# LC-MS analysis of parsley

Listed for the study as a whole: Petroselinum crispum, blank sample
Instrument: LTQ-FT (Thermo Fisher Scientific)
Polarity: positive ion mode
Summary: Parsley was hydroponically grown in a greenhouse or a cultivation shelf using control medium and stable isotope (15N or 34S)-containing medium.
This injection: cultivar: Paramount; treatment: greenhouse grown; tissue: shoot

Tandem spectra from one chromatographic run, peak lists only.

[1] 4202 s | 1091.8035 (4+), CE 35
mz[687.5676]=18
mz[791.1232]=18
mz[1011.2979]=25
mz[1017.1782]=36
mz[1022.1486]=73
mz[1027.0879]=18
mz[1058.8657]=96
mz[1060.5540]=27
mz[1105.2905]=87
mz[1143.1019]=61
mz[1192.0142]=52
mz[1220.9255]=34
mz[1313.6011]=96
mz[1317.6000]=18
mz[1362.4894]=100
mz[1392.5267]=40
mz[1393.2815]=27
mz[1787.5358]=25

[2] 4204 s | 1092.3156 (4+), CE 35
mz[1015.1434]=22
mz[1022.2863]=14
mz[1027.5352]=14
mz[1051.9639]=26
mz[1058.8289]=39
mz[1059.5275]=23
mz[1137.0186]=16
mz[1143.1887]=10
mz[1191.8328]=22
mz[1220.9092]=24
mz[1313.4469]=14
mz[1336.1324]=12
mz[1356.5265]=14
mz[1362.4684]=100
mz[1392.6205]=28
mz[1393.2404]=29
mz[1411.5554]=32
mz[1831.0369]=13

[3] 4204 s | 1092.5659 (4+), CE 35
mz[1022.0940]=48
mz[1058.8772]=100
mz[1059.7673]=14
mz[1105.5232]=16
mz[1142.8666]=29
mz[1192.0569]=22
mz[1221.0630]=56
mz[1279.9314]=18
mz[1313.7432]=59
mz[1336.2010]=29
mz[1353.3737]=14
mz[1356.7289]=10
mz[1362.3894]=81
mz[1384.3015]=10
mz[1392.7714]=40
mz[1393.4158]=21
mz[1411.4685]=37
mz[1713.7960]=10

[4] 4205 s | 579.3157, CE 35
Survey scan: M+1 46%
mz[241.1571]=12
mz[257.3198]=12
mz[267.1591]=26
mz[269.1347]=19
mz[285.2807]=10
mz[293.1843]=11
mz[311.0820]=12
mz[321.2422]=10
mz[339.2578]=32
mz[349.3097]=14
mz[367.1523]=43
mz[395.2739]=58
mz[435.3553]=50
mz[487.3035]=10
mz[505.2761]=12
mz[525.4354]=21
mz[543.3885]=53
mz[561.2307]=100

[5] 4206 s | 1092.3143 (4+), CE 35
mz[1013.5784]=19
mz[1014.9043]=29
mz[1022.4368]=35
mz[1058.9277]=100
mz[1059.7797]=20
mz[1072.2379]=31
mz[1143.1842]=73
mz[1192.0325]=28
mz[1221.0555]=59
mz[1259.0872]=21
mz[1279.8639]=23
mz[1313.5479]=63
mz[1362.5629]=63
mz[1392.8251]=60
mz[1411.7067]=25
mz[1572.3794]=28
mz[1657.1390]=18
mz[1831.4598]=20

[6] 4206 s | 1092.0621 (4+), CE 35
mz[749.0505]=12
mz[929.5021]=30
mz[938.2648]=16
mz[1021.8127]=16
mz[1027.3070]=39
mz[1058.7825]=100
mz[1061.3784]=15
mz[1062.2070]=21
mz[1073.4155]=12
mz[1142.7777]=42
mz[1191.7192]=52
mz[1220.9388]=36
mz[1301.6873]=17
mz[1307.5627]=18
mz[1362.4421]=76
mz[1393.0057]=18
mz[1411.2903]=19
mz[1713.5885]=22

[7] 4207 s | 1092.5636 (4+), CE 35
mz[963.5338]=11
mz[1011.1052]=11
mz[1015.3005]=11
mz[1022.1622]=54
mz[1058.9976]=100
mz[1059.7346]=9
mz[1072.4500]=12
mz[1105.2756]=31
mz[1143.0187]=63
mz[1192.1560]=29
mz[1221.1694]=42
mz[1313.7029]=51
mz[1353.3292]=14
mz[1362.6874]=84
mz[1384.7249]=9
mz[1392.8889]=29
mz[1411.5524]=20
mz[1714.4320]=13

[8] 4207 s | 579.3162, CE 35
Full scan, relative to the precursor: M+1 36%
mz[239.2118]=20
mz[241.1155]=16
mz[257.1313]=13
mz[267.1737]=35
mz[269.3080]=26
mz[293.0836]=16
mz[303.3137]=19
mz[311.2148]=19
mz[339.1721]=30
mz[367.2579]=44
mz[377.3627]=17
mz[395.3083]=52
mz[435.3947]=51
mz[451.4308]=19
mz[505.1533]=26
mz[525.2565]=20
mz[543.3060]=57
mz[561.3840]=100

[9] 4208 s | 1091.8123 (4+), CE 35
mz[1011.0867]=6
mz[1022.2668]=16
mz[1048.6031]=9
mz[1058.9656]=100
mz[1072.4503]=13
mz[1105.4310]=13
mz[1143.1132]=52
mz[1192.0621]=20
mz[1221.1224]=39
mz[1279.4602]=6
mz[1301.1577]=7
mz[1313.7191]=37
mz[1362.3602]=57
mz[1362.9750]=12
mz[1392.7836]=18
mz[1393.5582]=10
mz[1411.6031]=27
mz[1831.0167]=6

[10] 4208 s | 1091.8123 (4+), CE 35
mz[963.3644]=21
mz[1022.2036]=25
mz[1027.5210]=28
mz[1048.3728]=14
mz[1058.7087]=100
mz[1059.4260]=32
mz[1142.6674]=32
mz[1191.8872]=20
mz[1220.9955]=91
mz[1313.3562]=31
mz[1327.2233]=22
mz[1362.3533]=51
mz[1392.7115]=29
mz[1411.1688]=41
mz[1515.8882]=16
mz[1714.0574]=23
mz[1787.0507]=21
mz[1830.8890]=16

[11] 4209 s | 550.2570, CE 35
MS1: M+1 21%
mz[403.2361]=100
mz[421.1202]=9
mz[475.2321]=7

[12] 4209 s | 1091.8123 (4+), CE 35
mz[1022.3228]=46
mz[1058.9724]=100
mz[1072.5298]=12
mz[1105.2266]=10
mz[1143.1654]=45
mz[1192.0229]=18
mz[1192.6899]=9
mz[1221.3918]=29
mz[1222.9730]=9
mz[1280.3694]=7
mz[1301.3052]=7
mz[1313.6917]=29
mz[1325.2100]=5
mz[1362.6631]=67
mz[1392.4869]=6
mz[1393.3138]=25
mz[1411.8263]=22
mz[1466.6788]=7

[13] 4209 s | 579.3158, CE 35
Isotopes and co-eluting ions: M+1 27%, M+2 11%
mz[239.0523]=18
mz[267.2470]=27
mz[269.2036]=15
mz[293.2419]=23
mz[311.2167]=43
mz[339.2629]=40
mz[367.2147]=33
mz[375.2864]=13
mz[377.2233]=20
mz[391.1443]=13
mz[395.2839]=41
mz[435.2546]=58
mz[451.3813]=23
mz[487.3931]=24
mz[505.4861]=14
mz[525.3369]=20
mz[543.3770]=49
mz[561.3531]=100

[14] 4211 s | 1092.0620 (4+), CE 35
mz[767.3572]=59
mz[911.6135]=24
mz[929.4226]=100
mz[1015.0012]=35
mz[1027.2576]=80
mz[1038.6941]=27
mz[1072.2014]=26
mz[1105.0892]=94
mz[1122.7596]=24
mz[1142.8696]=41
mz[1166.9016]=38
mz[1192.0781]=48
mz[1220.9109]=69
mz[1223.1139]=28
mz[1252.6133]=33
mz[1313.4194]=71
mz[1362.2798]=51
mz[1392.7020]=99

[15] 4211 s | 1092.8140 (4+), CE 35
mz[1022.2998]=36
mz[1051.9695]=7
mz[1054.7214]=7
mz[1059.0593]=99
mz[1060.1409]=9
mz[1105.4514]=17
mz[1143.0858]=51
mz[1192.3923]=36
mz[1221.2537]=44
mz[1279.9261]=20
mz[1313.7452]=40
mz[1356.8290]=14
mz[1362.6683]=100
mz[1393.0585]=28
mz[1406.3433]=9
mz[1411.8108]=57
mz[1714.1503]=12
mz[1715.0250]=8

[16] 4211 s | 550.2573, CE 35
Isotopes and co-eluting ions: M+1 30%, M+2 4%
mz[403.2746]=100
mz[404.2562]=30
mz[421.0283]=13
mz[475.1793]=7

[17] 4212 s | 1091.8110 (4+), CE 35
mz[321.4159]=8
mz[519.4091]=7
mz[615.0444]=7
mz[646.2003]=7
mz[660.5335]=6
mz[767.2455]=45
mz[809.0928]=6
mz[847.7052]=7
mz[864.5454]=9
mz[865.7361]=19
mz[929.4186]=100
mz[943.7240]=11
mz[988.1975]=6
mz[1020.3591]=9
mz[1027.2229]=11
mz[1046.4729]=7
mz[1055.3076]=10
mz[1073.3605]=49

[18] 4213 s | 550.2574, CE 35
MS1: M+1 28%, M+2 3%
mz[403.2096]=100
mz[404.2101]=23
mz[421.0232]=12
mz[475.1949]=7

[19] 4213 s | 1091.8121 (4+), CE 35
mz[1010.9167]=7
mz[1022.3276]=33
mz[1051.8075]=9
mz[1059.0134]=100
mz[1059.8772]=12
mz[1072.5188]=24
mz[1105.5569]=17
mz[1143.0842]=30
mz[1143.7118]=15
mz[1192.1549]=34
mz[1221.4604]=47
mz[1313.6650]=32
mz[1336.7488]=9
mz[1362.7836]=95
mz[1392.9093]=35
mz[1393.7665]=15
mz[1411.6572]=34
mz[1657.7828]=10

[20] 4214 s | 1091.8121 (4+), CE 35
mz[1022.1398]=15
mz[1022.9493]=18
mz[1058.8030]=47
mz[1059.4182]=100
mz[1072.3389]=15
mz[1073.0115]=26
mz[1105.6436]=27
mz[1143.4802]=58
mz[1192.4946]=57
mz[1221.6213]=72
mz[1313.8484]=56
mz[1336.3864]=14
mz[1363.0167]=59
mz[1393.1570]=37
mz[1393.9288]=21
mz[1406.1027]=14
mz[1412.0288]=24
mz[1788.2950]=16

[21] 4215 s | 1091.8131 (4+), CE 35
mz[930.2920]=18
mz[1022.4240]=52
mz[1059.1594]=100
mz[1060.0505]=11
mz[1072.4109]=17
mz[1105.1643]=13
mz[1105.8112]=18
mz[1143.6281]=59
mz[1192.3995]=54
mz[1221.6332]=80
mz[1280.0979]=21
mz[1314.0524]=44
mz[1353.4554]=13
mz[1362.7781]=74
mz[1363.4764]=36
mz[1393.1971]=35
mz[1411.6859]=22
mz[1412.4984]=32

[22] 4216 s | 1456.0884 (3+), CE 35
mz[704.1129]=7
mz[776.7576]=7
mz[955.0746]=30
mz[1045.0604]=39
mz[1137.8738]=15
mz[1220.7312]=6
mz[1271.0066]=25
mz[1279.4490]=8
mz[1320.1140]=27
mz[1336.0682]=18
mz[1356.5933]=31
mz[1383.7948]=7
mz[1392.6586]=100
mz[1578.9512]=13
mz[1580.5375]=57
mz[1657.2445]=6
mz[1725.9163]=17
mz[1806.0188]=11

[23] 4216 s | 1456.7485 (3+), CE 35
mz[1112.5106]=27
mz[1138.4509]=29
mz[1222.4976]=40
mz[1223.5696]=54
mz[1271.6566]=44
mz[1279.4928]=50
mz[1280.4374]=49
mz[1336.9607]=38
mz[1371.4121]=30
mz[1384.4274]=32
mz[1392.5393]=52
mz[1393.5891]=100
mz[1516.8356]=32
mz[1572.8890]=45
mz[1580.8035]=61
mz[1607.3860]=27
mz[1608.1184]=31
mz[1657.5538]=33

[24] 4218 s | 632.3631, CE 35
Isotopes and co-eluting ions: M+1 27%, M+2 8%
mz[417.3312]=14
mz[435.3128]=100
mz[485.2682]=7
mz[561.2933]=7
mz[579.2148]=92
mz[597.1056]=15

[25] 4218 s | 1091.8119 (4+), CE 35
mz[930.4086]=24
mz[1022.4146]=28
mz[1048.9150]=12
mz[1059.2727]=100
mz[1072.6984]=11
mz[1105.6407]=26
mz[1143.5889]=81
mz[1192.4783]=33
mz[1221.3234]=35
mz[1222.0210]=11
mz[1253.1074]=12
mz[1314.2013]=78
mz[1362.8560]=79
mz[1393.1464]=41
mz[1393.7614]=27
mz[1411.8959]=36
mz[1657.7499]=12
mz[1714.4208]=18

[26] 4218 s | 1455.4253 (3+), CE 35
mz[1048.0898]=11
mz[1131.2181]=9
mz[1154.2852]=6
mz[1270.4856]=17
mz[1279.5616]=57
mz[1280.1941]=10
mz[1336.3452]=26
mz[1374.9241]=8
mz[1384.4154]=10
mz[1392.6592]=70
mz[1466.2406]=22
mz[1498.2526]=16
mz[1507.2673]=17
mz[1580.5122]=100
mz[1591.3776]=20
mz[1806.0460]=19
mz[1806.9061]=15
mz[1969.3737]=7

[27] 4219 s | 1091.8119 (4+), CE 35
mz[559.5432]=9
mz[662.3580]=5
mz[732.5518]=6
mz[749.0887]=7
mz[767.3180]=87
mz[791.3899]=11
mz[865.2559]=6
mz[893.2036]=6
mz[928.8413]=44
mz[929.4996]=100
mz[1019.2480]=7
mz[1027.5833]=7
mz[1073.1414]=21
mz[1074.1118]=10
mz[1313.5706]=8
mz[1361.5114]=5
mz[1666.6598]=8
mz[1745.6632]=9

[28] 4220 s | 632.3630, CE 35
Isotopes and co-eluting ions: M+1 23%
mz[417.3831]=16
mz[435.2957]=100
mz[579.3709]=84
mz[596.3378]=5
mz[597.1249]=13

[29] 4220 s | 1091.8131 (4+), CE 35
mz[678.6218]=5
mz[767.3707]=50
mz[857.1442]=4
mz[875.5365]=9
mz[893.3912]=9
mz[911.3967]=10
mz[929.4049]=100
mz[1073.0426]=4
mz[1073.6780]=4

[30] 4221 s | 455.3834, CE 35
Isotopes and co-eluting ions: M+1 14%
mz[138.9800]=29
mz[187.0963]=20
mz[209.0570]=30
mz[225.1694]=22
mz[309.2417]=19
mz[321.2361]=24
mz[323.2670]=19
mz[325.2535]=42
mz[365.4401]=27
mz[383.2569]=22
mz[395.0616]=43
mz[397.2326]=60
mz[409.3945]=27
mz[411.4256]=20
mz[419.3545]=41
mz[420.6847]=25
mz[427.2234]=25
mz[437.3613]=100

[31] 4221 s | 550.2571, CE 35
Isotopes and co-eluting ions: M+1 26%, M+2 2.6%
mz[403.3604]=22
mz[404.4227]=57
mz[405.2581]=100
mz[422.1742]=5
mz[423.1260]=10
mz[476.3300]=4
mz[477.2333]=9

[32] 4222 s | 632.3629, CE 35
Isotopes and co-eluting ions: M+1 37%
mz[417.4581]=13
mz[435.3954]=96
mz[579.3953]=100
mz[596.5965]=5
mz[597.3041]=7
mz[614.3574]=6

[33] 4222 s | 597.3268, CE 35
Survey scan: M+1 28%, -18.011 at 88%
mz[208.8674]=14
mz[283.1508]=13
mz[319.1944]=19
mz[365.4249]=16
mz[387.0811]=13
mz[389.4116]=19
mz[417.1670]=14
mz[421.1089]=17
mz[433.0714]=100
mz[464.9193]=26
mz[511.2224]=79
mz[537.3781]=43
mz[552.7406]=22
mz[553.4035]=79
mz[561.3948]=13
mz[563.1830]=15
mz[579.1501]=41
mz[580.0182]=42

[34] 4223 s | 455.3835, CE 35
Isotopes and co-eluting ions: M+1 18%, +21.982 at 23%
mz[252.9154]=11
mz[283.2794]=20
mz[285.1131]=16
mz[291.2798]=11
mz[294.9997]=21
mz[341.1303]=11
mz[353.0863]=11
mz[369.3510]=32
mz[381.0672]=27
mz[392.9744]=12
mz[394.3657]=12
mz[395.3727]=29
mz[396.2113]=12
mz[409.1691]=40
mz[411.0238]=31
mz[419.2067]=18
mz[437.0160]=100
mz[446.7287]=40

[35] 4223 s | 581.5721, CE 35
mz[232.0584]=20
mz[264.0972]=25
mz[351.0283]=27
mz[417.3065]=30
mz[448.9187]=25
mz[477.1227]=23
mz[487.4579]=26
mz[493.3319]=37
mz[521.2795]=58
mz[523.1612]=72
mz[525.0991]=29
mz[535.0949]=34
mz[537.3440]=23
mz[538.4343]=25
mz[545.6806]=70
mz[546.3461]=30
mz[563.0943]=100
mz[564.0753]=93

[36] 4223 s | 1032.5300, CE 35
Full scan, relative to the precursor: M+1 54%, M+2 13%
mz[870.7939]=8
mz[1014.3855]=100

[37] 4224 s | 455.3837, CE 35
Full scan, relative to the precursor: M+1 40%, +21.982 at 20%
mz[181.1883]=13
mz[208.9939]=12
mz[213.0998]=9
mz[251.0982]=14
mz[267.1779]=9
mz[303.2836]=9
mz[310.1609]=14
mz[325.0729]=22
mz[353.2638]=10
mz[367.3047]=18
mz[381.2681]=14
mz[387.1538]=9
mz[395.2143]=11
mz[397.2702]=29
mz[409.1366]=18
mz[423.4526]=18
mz[437.3049]=100
mz[438.3402]=19

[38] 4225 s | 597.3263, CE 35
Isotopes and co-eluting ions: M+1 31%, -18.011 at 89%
mz[277.1768]=13
mz[287.2400]=12
mz[303.1616]=16
mz[349.2070]=20
mz[391.1973]=11
mz[395.3821]=11
mz[433.1848]=65
mz[439.0730]=14
mz[451.3188]=15
mz[465.2743]=22
mz[495.5260]=12
mz[516.0261]=11
mz[523.3029]=14
mz[534.8998]=11
mz[537.4215]=15
mz[553.1696]=84
mz[561.1269]=19
mz[579.3841]=100

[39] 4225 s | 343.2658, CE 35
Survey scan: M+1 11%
mz[307.1787]=4
mz[314.3793]=10
mz[325.2545]=100

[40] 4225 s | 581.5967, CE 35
mz[185.1472]=17
mz[295.2551]=18
mz[305.0452]=17
mz[311.2061]=20
mz[335.2274]=23
mz[389.4133]=21
mz[417.1800]=36
mz[445.1409]=19
mz[465.2501]=25
mz[477.3400]=17
mz[493.2167]=17
mz[521.4984]=30
mz[526.2118]=22
mz[535.1790]=49
mz[536.9059]=44
mz[545.5517]=100
mz[563.3040]=97
mz[564.3091]=36

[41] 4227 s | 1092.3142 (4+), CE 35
mz[767.2798]=61
mz[768.2145]=14
mz[929.2972]=100
mz[930.3967]=25
mz[1058.7699]=49
mz[1073.4502]=11
mz[1075.6074]=11
mz[1105.3694]=21
mz[1143.0850]=36
mz[1191.9814]=27
mz[1220.8740]=27
mz[1287.0747]=10
mz[1313.2444]=12
mz[1336.0380]=15
mz[1346.9120]=11
mz[1353.3774]=9
mz[1362.6453]=40
mz[1392.9603]=17

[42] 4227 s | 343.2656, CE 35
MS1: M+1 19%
mz[282.3263]=6
mz[314.2981]=9
mz[325.2154]=100

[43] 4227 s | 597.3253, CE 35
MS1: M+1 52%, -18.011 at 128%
mz[297.2573]=12
mz[367.1508]=8
mz[388.8625]=10
mz[433.0779]=30
mz[435.2165]=15
mz[455.1792]=10
mz[465.3441]=20
mz[484.3984]=11
mz[514.9670]=11
mz[523.3398]=9
mz[530.5295]=11
mz[539.4484]=9
mz[551.0255]=28
mz[553.2656]=64
mz[567.4791]=9
mz[575.0394]=14
mz[579.3516]=100
mz[588.0793]=9

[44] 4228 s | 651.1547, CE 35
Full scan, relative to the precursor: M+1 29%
mz[271.0641]=100
mz[433.1578]=4
mz[519.0840]=63
mz[565.0231]=5

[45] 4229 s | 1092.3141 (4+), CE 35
mz[765.3042]=7
mz[767.3837]=81
mz[768.4426]=10
mz[911.2499]=6
mz[929.3428]=100
mz[930.5884]=24
mz[985.0128]=10
mz[1021.9604]=7
mz[1058.8309]=81
mz[1143.1562]=11
mz[1192.0172]=11
mz[1221.0341]=8
mz[1253.0231]=7
mz[1307.6218]=7
mz[1313.7155]=18
mz[1316.5067]=6
mz[1362.5497]=12
mz[1392.8137]=27

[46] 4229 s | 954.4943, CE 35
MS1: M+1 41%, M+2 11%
mz[671.3640]=5
mz[703.4030]=10
mz[774.3614]=5
mz[792.3641]=100
mz[900.4194]=5
mz[918.4459]=5

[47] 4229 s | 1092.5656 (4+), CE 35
mz[767.7290]=17
mz[930.4406]=34
mz[1022.7742]=15
mz[1059.0740]=100
mz[1105.3314]=15
mz[1143.0913]=40
mz[1191.8417]=28
mz[1192.4724]=14
mz[1220.8467]=18
mz[1221.4703]=13
mz[1279.3430]=24
mz[1313.8640]=46
mz[1336.7085]=27
mz[1357.5100]=9
mz[1362.5247]=38
mz[1393.0665]=24
mz[1411.7761]=16
mz[1657.9547]=9

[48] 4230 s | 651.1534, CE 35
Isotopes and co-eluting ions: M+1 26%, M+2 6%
mz[271.0684]=100
mz[519.1324]=62
mz[565.0306]=6

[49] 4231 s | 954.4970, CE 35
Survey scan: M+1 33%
mz[671.3467]=7
mz[703.3781]=10
mz[774.3654]=5
mz[792.3505]=100
mz[900.4526]=5
mz[918.4741]=8

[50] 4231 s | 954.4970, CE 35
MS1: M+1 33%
mz[672.4540]=5
mz[704.5645]=8
mz[775.4500]=7
mz[792.5574]=22
mz[793.4088]=100
mz[817.4537]=4
mz[901.4450]=6
mz[919.5006]=5

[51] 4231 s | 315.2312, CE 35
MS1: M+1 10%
mz[173.1294]=10
mz[203.0477]=6
mz[223.2217]=6
mz[225.0878]=8
mz[241.0745]=6
mz[255.1145]=17
mz[265.1112]=42
mz[269.2072]=11
mz[283.2456]=100
mz[297.2320]=44

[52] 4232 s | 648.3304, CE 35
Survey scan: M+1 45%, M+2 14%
mz[223.0488]=11
mz[249.1700]=7
mz[315.0585]=8
mz[327.2079]=10
mz[331.2986]=4
mz[341.1846]=11
mz[373.2615]=72
mz[399.3884]=8
mz[416.2797]=19
mz[444.0204]=5
mz[502.2924]=7
mz[519.2253]=100
mz[573.3637]=11

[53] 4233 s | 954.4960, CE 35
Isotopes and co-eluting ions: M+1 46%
mz[671.5159]=6
mz[703.3975]=11
mz[774.3777]=6
mz[792.3521]=100
mz[900.3975]=4
mz[918.4460]=5

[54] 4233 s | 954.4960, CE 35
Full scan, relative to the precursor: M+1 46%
mz[672.4075]=8
mz[704.4971]=10
mz[775.4355]=8
mz[792.6190]=25
mz[793.4781]=100
mz[901.3441]=4
mz[919.5048]=5

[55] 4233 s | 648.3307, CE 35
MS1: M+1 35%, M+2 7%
mz[191.0582]=4
mz[223.0143]=10
mz[274.2074]=5
mz[315.2413]=4
mz[327.1291]=13
mz[341.1657]=15
mz[373.2552]=66
mz[399.2330]=9
mz[416.2312]=20
mz[444.1620]=5
mz[502.3558]=6
mz[518.6575]=7
mz[519.2657]=100
mz[573.4562]=6

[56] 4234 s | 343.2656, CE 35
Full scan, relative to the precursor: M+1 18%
mz[307.2324]=4
mz[325.1819]=100

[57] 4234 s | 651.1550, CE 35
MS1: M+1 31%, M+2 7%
mz[271.0543]=100
mz[272.1134]=83
mz[433.2368]=4
mz[434.1766]=7
mz[476.0529]=5
mz[519.0766]=27
mz[520.1050]=95
mz[566.1453]=9

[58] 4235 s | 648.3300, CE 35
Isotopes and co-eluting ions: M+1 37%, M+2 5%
mz[191.1136]=6
mz[223.1158]=11
mz[274.2438]=5
mz[315.1307]=8
mz[327.1372]=13
mz[341.3544]=12
mz[373.2373]=81
mz[399.3402]=7
mz[416.1453]=17
mz[444.1264]=5
mz[502.3002]=4
mz[519.2032]=100
mz[573.2204]=14

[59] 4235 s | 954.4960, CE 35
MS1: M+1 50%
mz[672.3881]=7
mz[703.7449]=5
mz[704.4737]=7
mz[775.4616]=6
mz[792.4781]=21
mz[793.3226]=100
mz[817.5172]=4
mz[901.3444]=5
mz[919.4871]=8

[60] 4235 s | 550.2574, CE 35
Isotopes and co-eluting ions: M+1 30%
mz[403.3438]=100
mz[421.0910]=11
mz[475.1975]=7

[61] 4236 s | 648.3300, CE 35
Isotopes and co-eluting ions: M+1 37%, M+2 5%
mz[223.0496]=11
mz[223.9991]=5
mz[271.1494]=8
mz[315.0388]=6
mz[327.1000]=13
mz[328.1069]=7
mz[341.3099]=13
mz[342.3104]=14
mz[373.2141]=39
mz[374.2131]=78
mz[400.2253]=9
mz[416.2895]=6
mz[417.2551]=20
mz[503.3453]=7
mz[519.3127]=44
mz[520.2132]=100
mz[574.3207]=17
mz[631.3203]=7

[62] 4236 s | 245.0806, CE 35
mz[188.9571]=100

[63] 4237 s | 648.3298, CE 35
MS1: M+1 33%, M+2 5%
mz[223.0383]=7
mz[271.2356]=8
mz[274.2082]=8
mz[315.0958]=7
mz[327.2938]=7
mz[341.3142]=7
mz[342.3782]=13
mz[373.1315]=36
mz[374.2122]=53
mz[399.4177]=6
mz[400.2892]=7
mz[416.4360]=11
mz[417.2513]=17
mz[503.2511]=8
mz[519.4329]=45
mz[520.2899]=100
mz[574.3264]=16
mz[631.4309]=6

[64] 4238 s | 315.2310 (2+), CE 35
mz[173.1443]=5
mz[209.0468]=5
mz[225.2353]=7
mz[255.1981]=13
mz[265.2489]=34
mz[283.2708]=100
mz[286.5323]=6
mz[296.5466]=20
mz[297.2120]=42

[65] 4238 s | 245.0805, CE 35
mz[188.9478]=100

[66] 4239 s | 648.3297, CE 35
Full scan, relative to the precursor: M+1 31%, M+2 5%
mz[223.1033]=13
mz[224.0807]=6
mz[271.1582]=4
mz[273.9684]=4
mz[327.1220]=9
mz[328.1123]=5
mz[341.1000]=8
mz[342.2751]=11
mz[373.1653]=41
mz[374.2740]=60
mz[400.3473]=7
mz[416.1621]=5
mz[417.2747]=18
mz[503.2999]=5
mz[519.2228]=39
mz[520.2837]=100
mz[574.3759]=13
mz[631.1844]=5

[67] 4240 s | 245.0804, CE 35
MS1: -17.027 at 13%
mz[188.9284]=100
mz[206.9529]=4

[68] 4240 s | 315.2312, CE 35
mz[147.1418]=5
mz[171.0523]=5
mz[173.1920]=6
mz[203.1857]=4
mz[209.1336]=5
mz[223.0888]=5
mz[225.1990]=9
mz[241.1143]=6
mz[255.1531]=17
mz[265.1745]=36
mz[269.1171]=9
mz[283.1398]=100
mz[297.2424]=54

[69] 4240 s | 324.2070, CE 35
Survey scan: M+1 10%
mz[268.1177]=100

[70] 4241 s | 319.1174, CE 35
mz[202.9893]=100

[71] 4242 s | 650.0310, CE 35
mz[223.0730]=7
mz[274.0609]=6
mz[315.0021]=5
mz[327.1782]=6
mz[328.1902]=5
mz[341.2401]=5
mz[342.3011]=11
mz[373.1525]=24
mz[374.2306]=54
mz[375.2203]=6
mz[400.2972]=7
mz[416.1733]=5
mz[417.2090]=17
mz[519.3044]=31
mz[520.2803]=100
mz[521.3922]=10
mz[574.4445]=7
mz[631.3659]=5

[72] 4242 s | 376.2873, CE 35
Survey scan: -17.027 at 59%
mz[140.9075]=31
mz[170.9260]=43
mz[241.1570]=66
mz[253.0248]=78
mz[285.2081]=32
mz[286.0663]=36
mz[294.0243]=94
mz[309.3201]=29
mz[313.1867]=75
mz[314.0675]=95
mz[317.2513]=88
mz[327.2440]=62
mz[335.0445]=68
mz[340.9585]=70
mz[347.0472]=68
mz[348.1539]=70
mz[359.3433]=100
mz[361.8158]=51

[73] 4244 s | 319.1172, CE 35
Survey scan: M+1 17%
mz[203.0887]=100

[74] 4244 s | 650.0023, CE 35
mz[223.0254]=9
mz[271.1267]=5
mz[315.0488]=7
mz[327.2254]=13
mz[328.2355]=6
mz[341.3252]=7
mz[342.2395]=13
mz[373.1776]=39
mz[374.2216]=76
mz[375.2811]=9
mz[400.3041]=8
mz[417.2159]=22
mz[503.3674]=9
mz[519.6342]=67
mz[520.2716]=100
mz[521.2982]=16
mz[574.2971]=13
mz[631.2999]=8
